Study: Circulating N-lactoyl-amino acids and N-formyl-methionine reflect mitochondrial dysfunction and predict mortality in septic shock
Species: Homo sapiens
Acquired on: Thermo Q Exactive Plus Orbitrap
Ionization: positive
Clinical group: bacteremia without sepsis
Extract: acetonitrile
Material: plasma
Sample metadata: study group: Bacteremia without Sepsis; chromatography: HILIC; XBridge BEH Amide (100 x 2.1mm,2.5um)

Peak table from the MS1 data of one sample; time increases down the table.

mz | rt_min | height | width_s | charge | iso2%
114.893 | 5.45 | 1.9e5 | 14 | - | -
708.695 | 5.45 | 1.9e5 | 5 | - | -
526.772 | 5.45 | 1.8e5 | 8 | - | -
158.040 | 5.45 | 1.6e5 | 13 | - | -
430.794 | 5.45 | 1.5e5 | 12 | - | -
634.761 | 5.45 | 1.4e5 | 12 | - | -
552.809 | 5.45 | 1.3e5 | 6 | - | -
476.763 | 5.45 | 1.1e5 | 6 | - | -
358.853 | 5.45 | 9.1e4 | 5 | - | -
182.888 | 5.45 | 7.7e4 | 7 | - | -
180.871 | 5.47 | 1.1e6 | 15 | - | -
330.819 | 5.47 | 1.1e6 | 15 | - | -
862.714 | 5.47 | 1.1e6 | 6 | 1 | 68
532.845 | 5.47 | 1.0e6 | 6 | 1 | -
374.809 | 5.47 | 1.0e6 | 9 | - | -
318.879 | 5.47 | 1.0e6 | 8 | 1 | 26
122.925 | 5.47 | 9.3e5 | 13 | - | -
630.822 | 5.47 | 8.6e5 | 6 | - | -
414.897 | 5.47 | 8.5e5 | 8 | - | -
472.785 | 5.47 | 7.9e5 | 8 | - | -
630.782 | 5.47 | 6.6e5 | 7 | - | -
112.896 | 5.47 | 5.9e5 | 14 | - | -
220.901 | 5.47 | 5.9e5 | 8 | - | -
960.691 | 5.47 | 5.6e5 | 6 | - | -
194.905 | 5.47 | 5.5e5 | 10 | - | -
336.871 | 5.47 | 5.5e5 | 8 | - | -
512.874 | 5.47 | 5.4e5 | 7 | - | -
962.688 | 5.47 | 5.0e5 | 6 | - | -
570.761 | 5.47 | 5.0e5 | 7 | - | -
766.713 | 5.47 | 4.4e5 | 9 | - | -
608.717 | 5.47 | 4.4e5 | 6 | - | -
716.746 | 5.47 | 4.0e5 | 5 | - | -
610.851 | 5.47 | 4.0e5 | 6 | - | -
214.084 | 5.47 | 3.8e5 | 6 | - | -
432.851 | 5.47 | 3.8e5 | 8 | - | -
376.806 | 5.47 | 3.8e5 | 8 | - | -
428.795 | 5.47 | 3.6e5 | 7 | - | -
804.671 | 5.47 | 3.6e5 | 7 | 1 | -
920.756 | 5.47 | 3.6e5 | 5 | - | -
736.714 | 5.47 | 3.5e5 | 5 | 1 | -
687.725 | 5.47 | 3.3e5 | 5 | - | -
670.736 | 5.47 | 3.3e5 | 7 | - | -
638.738 | 5.47 | 3.2e5 | 5 | 1 | -
637.739 | 5.47 | 3.1e5 | 5 | - | -
632.782 | 5.47 | 3.1e5 | 9 | - | -
84.911 | 5.47 | 3.1e5 | 15 | - | -
416.895 | 5.47 | 2.9e5 | 8 | - | -
94.933 | 5.47 | 2.8e5 | 14 | - | -
618.771 | 5.47 | 2.8e5 | 5 | - | -
589.747 | 5.47 | 2.7e5 | 5 | - | -
514.833 | 5.47 | 2.5e5 | 6 | - | -
624.749 | 5.47 | 2.5e5 | 6 | - | -
474.802 | 5.47 | 2.4e5 | 7 | - | -
715.748 | 5.47 | 2.4e5 | 5 | - | -
109.917 | 5.47 | 2.4e5 | 14 | - | -
356.855 | 5.47 | 2.3e5 | 9 | - | -
686.727 | 5.47 | 2.1e5 | 5 | - | -
79.990 | 5.47 | 2.1e5 | 14 | - | -
572.760 | 5.47 | 2.0e5 | 7 | - | -
768.713 | 5.47 | 2.0e5 | 8 | - | -
612.849 | 5.47 | 1.9e5 | 3 | - | -
94.933 | 5.47 | 1.9e5 | 15 | - | -
279.110 | 5.47 | 1.8e5 | 8 | - | -
610.717 | 5.47 | 1.8e5 | 5 | - | -
534.805 | 5.47 | 1.8e5 | 8 | - | -
612.809 | 5.47 | 1.7e5 | 5 | - | -
434.849 | 5.47 | 1.7e5 | 9 | - | -
806.650 | 5.47 | 1.7e5 | 5 | - | -
434.829 | 5.47 | 1.7e5 | 13 | - | -
735.715 | 5.47 | 1.7e5 | 5 | - | -
454.832 | 5.47 | 1.6e5 | 13 | - | -
768.694 | 5.47 | 1.5e5 | 7 | - | -
883.680 | 5.47 | 1.4e5 | 5 | - | -
815.722 | 5.47 | 1.4e5 | 6 | - | -
414.762 | 5.47 | 1.3e5 | 6 | - | -
315.879 | 5.47 | 1.3e5 | 7 | - | -
276.868 | 5.47 | 1.3e5 | 6 | - | -
332.688 | 5.47 | 1.2e5 | 5 | - | -
614.808 | 5.47 | 1.2e5 | 5 | - | -
178.865 | 5.47 | 1.2e5 | 14 | - | -
932.667 | 5.47 | 1.2e5 | 5 | 1 | -
74.083 | 5.47 | 1.0e5 | 5 | - | -
456.830 | 5.47 | 9.1e4 | 5 | - | -
123.920 | 5.47 | 8.9e4 | 13 | - | -
530.827 | 5.49 | 1.4e6 | 8 | 1 | 45
486.837 | 5.49 | 1.1e6 | 8 | - | -
822.779 | 5.49 | 1.0e6 | 6 | 1 | 62
434.867 | 5.49 | 8.8e5 | 7 | - | -
584.814 | 5.49 | 6.9e5 | 6 | - | -
488.835 | 5.49 | 6.3e5 | 8 | - | -
77.927 | 5.49 | 5.1e5 | 13 | - | -
388.860 | 5.49 | 4.6e5 | 8 | - | -
376.825 | 5.49 | 4.3e5 | 8 | - | -
121.923 | 5.49 | 4.0e5 | 14 | - | -
532.806 | 5.49 | 3.8e5 | 9 | - | -
586.812 | 5.49 | 3.7e5 | 9 | - | -
728.800 | 5.49 | 3.6e5 | 5 | - | -
294.880 | 5.49 | 3.6e5 | 12 | - | -
474.783 | 5.49 | 3.6e5 | 8 | - | -
922.755 | 5.49 | 2.9e5 | 5 | - | -
110.027 | 5.49 | 2.8e5 | 7 | - | -
138.933 | 5.49 | 2.7e5 | 12 | - | -
785.702 | 5.49 | 2.7e5 | 5 | - | -
706.694 | 5.49 | 2.6e5 | 6 | - | -
670.758 | 5.49 | 2.4e5 | 5 | - | -
230.079 | 5.49 | 2.4e5 | 7 | - | -
390.859 | 5.49 | 2.2e5 | 6 | - | -
98.926 | 5.49 | 2.2e5 | 15 | - | -
834.690 | 5.49 | 2.2e5 | 5 | - | -
835.686 | 5.49 | 2.0e5 | 5 | - | -
236.903 | 5.49 | 1.9e5 | 9 | - | -
617.772 | 5.49 | 1.7e5 | 5 | - | -
632.803 | 5.49 | 1.7e5 | 6 | - | -
902.648 | 5.49 | 1.7e5 | 5 | - | -
86.909 | 5.49 | 1.6e5 | 14 | - | -
83.222 | 5.49 | 1.6e5 | 8 | - | -
121.916 | 5.49 | 1.3e5 | 7 | - | -
572.780 | 5.49 | 1.3e5 | 9 | - | -
308.850 | 5.49 | 1.2e5 | 8 | - | -
668.257 | 5.49 | 1.1e5 | 5 | - | -
94.925 | 5.49 | 9.3e4 | 14 | - | -
259.958 | 5.49 | 7.3e4 | 9 | - | -
655.852 | 5.51 | 1.5e6 | 5 | - | -
660.862 | 5.51 | 8.2e5 | 5 | - | -
559.873 | 5.51 | 7.6e5 | 5 | - | -
657.852 | 5.51 | 7.6e5 | 5 | - | -
265.035 | 5.51 | 7.2e5 | 5 | - | -
227.079 | 5.51 | 3.0e5 | 5 | - | -
695.784 | 5.51 | 2.6e5 | 8 | - | -
222.900 | 5.51 | 1.3e5 | 12 | - | -
79.925 | 5.51 | 8.1e4 | 12 | - | -
319.910 | 5.53 | 1.2e6 | 6 | - | -
207.977 | 5.53 | 1.2e6 | 5 | - | -
687.888 | 5.53 | 1.2e6 | 3 | - | -
589.912 | 5.53 | 9.3e5 | 5 | - | -
491.934 | 5.53 | 9.1e5 | 5 | - | -
404.866 | 5.53 | 8.6e5 | 7 | - | -
562.883 | 5.53 | 8.6e5 | 5 | - | -
401.856 | 5.53 | 7.9e5 | 6 | - | -
464.906 | 5.53 | 7.1e5 | 6 | - | -
461.896 | 5.53 | 6.5e5 | 5 | - | -
592.921 | 5.53 | 5.4e5 | 5 | - | -
494.944 | 5.53 | 4.8e5 | 5 | - | -
221.993 | 5.53 | 4.7e5 | 5 | - | -
324.918 | 5.53 | 4.6e5 | 5 | - | -
136.994 | 5.53 | 4.0e5 | 13 | - | -
502.843 | 5.53 | 3.9e5 | 6 | - | -
363.901 | 5.53 | 3.8e5 | 5 | - | -
488.924 | 5.53 | 3.8e5 | 5 | - | -
591.910 | 5.53 | 3.7e5 | 5 | - | -
321.908 | 5.53 | 3.6e5 | 6 | - | -
756.838 | 5.53 | 3.4e5 | 5 | - | -
406.864 | 5.53 | 3.3e5 | 6 | - | -
403.853 | 5.53 | 3.0e5 | 6 | - | -
366.911 | 5.53 | 2.9e5 | 6 | - | -
368.927 | 5.53 | 2.9e5 | 5 | - | -
493.933 | 5.53 | 2.8e5 | 5 | - | -
518.874 | 5.53 | 2.3e5 | 5 | - | -
86.060 | 5.53 | 2.3e5 | 9 | - | -
417.887 | 5.53 | 2.2e5 | 5 | - | -
660.838 | 5.53 | 2.2e5 | 5 | - | -
600.819 | 5.53 | 2.1e5 | 5 | - | -
793.762 | 5.53 | 2.0e5 | 6 | - | -
133.069 | 5.53 | 2.0e5 | 6 | - | -
172.973 | 5.53 | 1.9e5 | 5 | - | -
597.809 | 5.53 | 1.9e5 | 7 | - | -
562.863 | 5.53 | 1.8e5 | 6 | - | -
136.927 | 5.53 | 1.8e5 | 13 | - | -
464.887 | 5.53 | 1.8e5 | 6 | - | -
559.853 | 5.53 | 1.8e5 | 6 | - | -
504.841 | 5.53 | 1.8e5 | 6 | - | -
461.877 | 5.53 | 1.7e5 | 5 | - | -
223.931 | 5.53 | 1.6e5 | 5 | - | -
124.923 | 5.53 | 1.6e5 | 14 | - | -
365.916 | 5.53 | 1.4e5 | 7 | - | -
501.831 | 5.53 | 1.2e5 | 6 | - | -
515.864 | 5.53 | 1.2e5 | 5 | - | -
662.818 | 5.53 | 1.1e5 | 6 | - | -
504.821 | 5.53 | 1.1e5 | 6 | - | -
351.099 | 5.53 | 1.0e5 | 16 | - | -
176.954 | 5.53 | 9.4e4 | 14 | - | -
396.967 | 5.54 | 1.4e6 | 5 | - | -
292.970 | 5.54 | 1.2e6 | 5 | - | -
224.943 | 5.54 | 1.0e6 | 6 | - | -
390.947 | 5.54 | 9.9e5 | 5 | - | -
297.978 | 5.54 | 7.4e5 | 5 | - | -
221.933 | 5.54 | 7.2e5 | 7 | - | -
395.955 | 5.54 | 6.2e5 | 5 | - | -
398.966 | 5.54 | 5.0e5 | 5 | - | -
300.988 | 5.54 | 4.7e5 | 5 | - | -
306.889 | 5.54 | 4.6e5 | 6 | - | -
716.915 | 5.54 | 4.5e5 | 5 | - | -
303.879 | 5.54 | 3.5e5 | 6 | - | -
499.833 | 5.54 | 2.4e5 | 6 | - | -
226.941 | 5.54 | 2.0e5 | 5 | - | -
406.845 | 5.54 | 1.6e5 | 6 | - | -
403.835 | 5.54 | 1.5e5 | 6 | - | -
153.003 | 5.54 | 1.3e5 | 5 | - | -
359.845 | 5.54 | 1.2e5 | 5 | - | -
376.018 | 5.56 | 1.1e6 | 5 | - | -
441.958 | 5.56 | 8.0e5 | 6 | - | -
373.008 | 5.56 | 7.9e5 | 5 | - | -
473.995 | 5.56 | 4.1e5 | 5 | - | -
470.985 | 5.56 | 3.8e5 | 5 | - | -
539.935 | 5.56 | 3.4e5 | 5 | - | -
209.987 | 5.58 | 6.8e5 | 5 | - | -
172.031 | 5.58 | 6.7e5 | 5 | - | -
152.022 | 5.58 | 6.1e5 | 5 | - | -
227.949 | 5.58 | 3.0e5 | 8 | - | -
301.970 | 5.58 | 2.3e5 | 8 | - | -
216.063 | 5.58 | 1.4e5 | 5 | - | -
367.150 | 5.58 | 1.2e5 | 5 | - | -
96.934 | 5.58 | 6.8e4 | 14 | - | -
307.102 | 5.60 | 1.2e6 | 5 | - | -
232.842 | 5.60 | 8.8e5 | 8 | - | -
276.832 | 5.60 | 7.5e5 | 7 | - | -
298.045 | 5.60 | 7.4e5 | 6 | - | -
376.788 | 5.60 | 5.5e5 | 7 | - | -
474.765 | 5.60 | 2.8e5 | 5 | - | -
286.957 | 5.60 | 1.8e5 | 12 | - | -
338.832 | 5.60 | 1.5e5 | 6 | - | -
572.741 | 5.60 | 1.3e5 | 14 | - | -
244.902 | 5.60 | 9.0e4 | 7 | - | -
72.081 | 5.60 | 6.8e4 | 8 | - | -
314.787 | 5.62 | 8.7e5 | 8 | - | -
208.119 | 5.62 | 7.4e5 | 9 | - | -
74.060 | 5.62 | 3.3e5 | 4 | - | -
316.785 | 5.62 | 3.1e5 | 7 | - | -
156.017 | 5.62 | 2.8e5 | 5 | - | -
152.037 | 5.62 | 2.8e5 | 6 | - | -
234.840 | 5.62 | 2.7e5 | 7 | - | -
378.786 | 5.62 | 2.6e5 | 6 | - | -
414.743 | 5.62 | 2.5e5 | 5 | - | -
476.744 | 5.62 | 2.4e5 | 5 | - | -
278.830 | 5.62 | 2.2e5 | 8 | - | -
638.699 | 5.62 | 1.8e5 | 5 | - | -
370.754 | 5.62 | 1.6e5 | 5 | - | -
86.096 | 5.62 | 1.2e5 | 9 | - | -
416.741 | 5.62 | 1.0e5 | 5 | - | -
203.087 | 5.64 | 1.0e6 | 8 | - | -
213.063 | 5.64 | 9.1e5 | 5 | - | -
118.086 | 5.64 | 5.7e5 | 7 | - | -
124.087 | 5.64 | 4.8e5 | 9 | - | -
178.951 | 5.64 | 4.3e5 | 5 | - | -
251.019 | 5.64 | 3.3e5 | 6 | - | -
88.039 | 5.64 | 1.0e5 | 6 | - | -
125.071 | 5.64 | 9.1e4 | 7 | - | -
172.166 | 5.66 | 1.4e6 | 5 | - | -
361.173 | 5.66 | 1.1e6 | 5 | - | -
102.091 | 5.66 | 8.5e5 | 6 | - | -
103.039 | 5.66 | 7.7e5 | 5 | - | -
379.286 | 5.66 | 7.2e5 | 5 | - | -
146.081 | 5.66 | 7.0e5 | 6 | - | -
111.148 | 5.66 | 4.9e5 | 5 | - | -
84.044 | 5.66 | 3.9e5 | 7 | - | -
288.075 | 5.66 | 1.7e5 | 5 | - | -
241.155 | 5.66 | 1.6e5 | 7 | - | -
130.086 | 5.66 | 1.2e5 | 5 | - | -
99.055 | 5.66 | 9.9e4 | 7 | - | -
317.056 | 5.68 | 1.3e6 | 5 | - | -
144.102 | 5.68 | 4.7e5 | 8 | - | -
229.155 | 5.68 | 4.4e5 | 7 | - | -
265.112 | 5.70 | 1.4e6 | 5 | - | -
122.964 | 5.70 | 1.0e6 | 3 | - | -
339.038 | 5.70 | 4.7e5 | 7 | - | -
282.071 | 5.72 | 1.2e6 | 6 | - | -
291.127 | 5.72 | 9.3e5 | 8 | - | -
492.042 | 5.72 | 7.9e5 | 6 | - | -
546.955 | 5.72 | 7.4e5 | 6 | - | -
410.038 | 5.72 | 7.4e5 | 6 | - | -
718.949 | 5.72 | 5.9e5 | 6 | - | -
800.951 | 5.72 | 5.3e5 | 7 | - | -
628.958 | 5.72 | 4.9e5 | 11 | - | -
439.160 | 5.72 | 4.9e5 | 10 | - | -
882.954 | 5.72 | 4.2e5 | 9 | - | -
575.976 | 5.74 | 1.1e6 | 6 | - | -
257.143 | 5.74 | 1.1e6 | 6 | - | -
694.987 | 5.74 | 9.5e5 | 9 | - | -
298.025 | 5.74 | 9.1e5 | 8 | - | -
301.035 | 5.74 | 8.6e5 | 6 | - | -
147.022 | 5.74 | 7.3e5 | 36 | - | -
182.058 | 5.74 | 6.7e5 | 6 | - | -
75.444 | 5.74 | 6.5e5 | 3 | - | -
776.989 | 5.74 | 6.4e5 | 8 | - | -
193.113 | 5.74 | 6.4e5 | 5 | - | -
710.961 | 5.74 | 6.2e5 | 6 | - | -
616.978 | 5.74 | 6.0e5 | 9 | - | -
337.036 | 5.74 | 5.5e5 | 5 | - | -
505.954 | 5.74 | 5.5e5 | 6 | - | -
574.044 | 5.74 | 5.4e5 | 7 | - | -
166.084 | 5.74 | 4.9e5 | 7 | - | -
792.964 | 5.74 | 4.7e5 | 7 | - | -
780.984 | 5.74 | 4.3e5 | 6 | - | -
739.982 | 5.74 | 4.3e5 | 9 | - | -
858.993 | 5.74 | 4.0e5 | 8 | - | -
380.028 | 5.74 | 3.8e5 | 6 | - | -
833.965 | 5.74 | 3.6e5 | 7 | - | -
186.967 | 5.74 | 3.3e5 | 34 | - | -
135.003 | 5.74 | 2.8e5 | 26 | - | -
241.998 | 5.76 | 1.4e6 | 6 | - | -
309.977 | 5.76 | 1.3e6 | 6 | - | -
389.973 | 5.76 | 1.2e6 | 6 | - | -
555.986 | 5.76 | 1.1e6 | 6 | - | -
244.006 | 5.76 | 1.1e6 | 6 | - | -
776.027 | 5.76 | 1.0e6 | 3 | - | -
553.980 | 5.76 | 9.3e5 | 6 | - | -
391.980 | 5.76 | 9.3e5 | 5 | - | -
575.495 | 5.76 | 9.1e5 | 7 | - | -
471.976 | 5.76 | 9.0e5 | 6 | - | -
616.497 | 5.76 | 8.2e5 | 5 | - | -
473.983 | 5.76 | 7.7e5 | 5 | - | -
637.988 | 5.76 | 7.1e5 | 5 | - | -
576.498 | 5.76 | 6.2e5 | 5 | - | -
535.497 | 5.76 | 6.1e5 | 3 | - | -
76.039 | 5.76 | 6.1e5 | 6 | - | -
719.988 | 5.76 | 6.0e5 | 5 | - | -
657.979 | 5.76 | 5.9e5 | 7 | - | -
534.975 | 5.76 | 5.8e5 | 6 | 2 | -
799.989 | 5.76 | 5.4e5 | 6 | - | -
858.031 | 5.76 | 5.4e5 | 5 | - | -
860.037 | 5.76 | 5.1e5 | 7 | - | -
629.481 | 5.76 | 5.1e5 | 3 | - | -
506.476 | 5.76 | 4.7e5 | 6 | - | -
587.475 | 5.76 | 4.6e5 | 5 | - | -
628.476 | 5.76 | 4.0e5 | 6 | - | -
462.031 | 5.76 | 3.9e5 | 8 | - | -
597.511 | 5.76 | 3.6e5 | 7 | - | -
669.479 | 5.76 | 3.6e5 | 6 | - | -
658.501 | 5.76 | 3.6e5 | 6 | - | -
78.106 | 5.76 | 3.3e5 | 5 | - | -
821.984 | 5.76 | 3.2e5 | 8 | - | -
159.996 | 5.76 | 3.1e5 | 6 | - | -
512.106 | 5.76 | 2.5e5 | 7 | - | -
696.031 | 5.78 | 1.5e6 | 6 | - | -
681.017 | 5.78 | 1.3e6 | 16 | - | -
336.986 | 5.78 | 9.4e5 | 21 | - | -
534.493 | 5.78 | 9.2e5 | 6 | - | -
105.028 | 5.78 | 8.9e5 | 18 | - | -
350.984 | 5.78 | 8.8e5 | 22 | - | -
635.982 | 5.78 | 8.6e5 | 6 | - | -
500.992 | 5.78 | 7.2e5 | 21 | - | -
547.477 | 5.78 | 6.4e5 | 5 | - | -
78.046 | 5.78 | 6.0e5 | 6 | - | -
717.985 | 5.78 | 5.9e5 | 6 | - | -
691.997 | 5.78 | 5.7e5 | 10 | - | -
778.033 | 5.78 | 5.7e5 | 5 | - | -
84.555 | 5.78 | 5.5e5 | 6 | - | -
704.980 | 5.78 | 5.1e5 | 9 | - | -
505.473 | 5.78 | 4.5e5 | 5 | - | -
546.474 | 5.78 | 4.4e5 | 6 | - | -
187.081 | 5.78 | 4.4e5 | 8 | - | -
710.479 | 5.78 | 4.4e5 | 7 | 1 | -
699.504 | 5.78 | 4.3e5 | 5 | - | -
216.022 | 5.78 | 4.1e5 | 8 | - | -
244.954 | 5.78 | 4.0e5 | 17 | - | -
884.522 | 5.78 | 3.5e5 | 15 | - | -
93.667 | 5.78 | 3.3e5 | 6 | - | -
87.218 | 5.78 | 2.9e5 | 6 | - | -
474.000 | 5.78 | 2.3e5 | 6 | - | -
978.504 | 5.78 | 2.0e5 | 8 | - | -
186.984 | 5.80 | 8.3e5 | 20 | - | -
128.948 | 5.80 | 6.0e5 | 9 | - | -
276.157 | 5.80 | 2.9e5 | 9 | - | -
720.016 | 5.81 | 1.5e6 | 10 | - | -
104.956 | 5.81 | 8.0e5 | 22 | - | -
884.022 | 5.81 | 7.8e5 | 8 | - | -
172.980 | 5.81 | 7.7e5 | 24 | - | -
937.002 | 5.81 | 7.4e5 | 10 | - | -
867.482 | 5.81 | 6.4e5 | 9 | - | -
720.516 | 5.81 | 5.7e5 | 10 | - | -
662.976 | 5.81 | 5.6e5 | 9 | - | -
966.024 | 5.81 | 4.7e5 | 8 | - | -
843.520 | 5.81 | 4.6e5 | 9 | - | -
104.978 | 5.81 | 4.4e5 | 9 | - | -
961.465 | 5.81 | 3.9e5 | 13 | - | -
937.503 | 5.81 | 3.8e5 | 13 | - | -
920.463 | 5.81 | 3.8e5 | 18 | - | -
105.008 | 5.81 | 3.6e5 | 16 | - | -
87.749 | 5.81 | 2.6e5 | 22 | - | -
269.987 | 5.81 | 2.3e5 | 9 | - | -
744.478 | 5.83 | 1.1e6 | 9 | - | -
75.444 | 5.83 | 1.1e6 | 14 | - | -
826.481 | 5.83 | 8.9e5 | 10 | - | -
761.518 | 5.83 | 6.8e5 | 9 | - | -
84.556 | 5.83 | 6.4e5 | 9 | - | -
679.515 | 5.83 | 6.3e5 | 14 | - | -
896.501 | 5.83 | 6.2e5 | 11 | - | -
664.998 | 5.83 | 3.9e5 | 15 | - | -
556.008 | 5.83 | 3.9e5 | 9 | - | -
919.963 | 5.85 | 1.5e6 | 6 | - | -
907.982 | 5.85 | 1.3e6 | 10 | - | -
896.002 | 5.85 | 1.2e6 | 9 | 1 | -
802.019 | 5.85 | 1.1e6 | 10 | 2 | -
732.497 | 5.85 | 1.1e6 | 11 | 2 | -
785.479 | 5.85 | 9.4e5 | 16 | - | -
960.964 | 5.85 | 9.1e5 | 7 | - | -
418.989 | 5.85 | 8.8e5 | 23 | - | -
814.500 | 5.85 | 8.6e5 | 13 | - | -
90.977 | 5.85 | 8.3e5 | 36 | - | -
486.488 | 5.85 | 7.7e5 | 16 | - | -
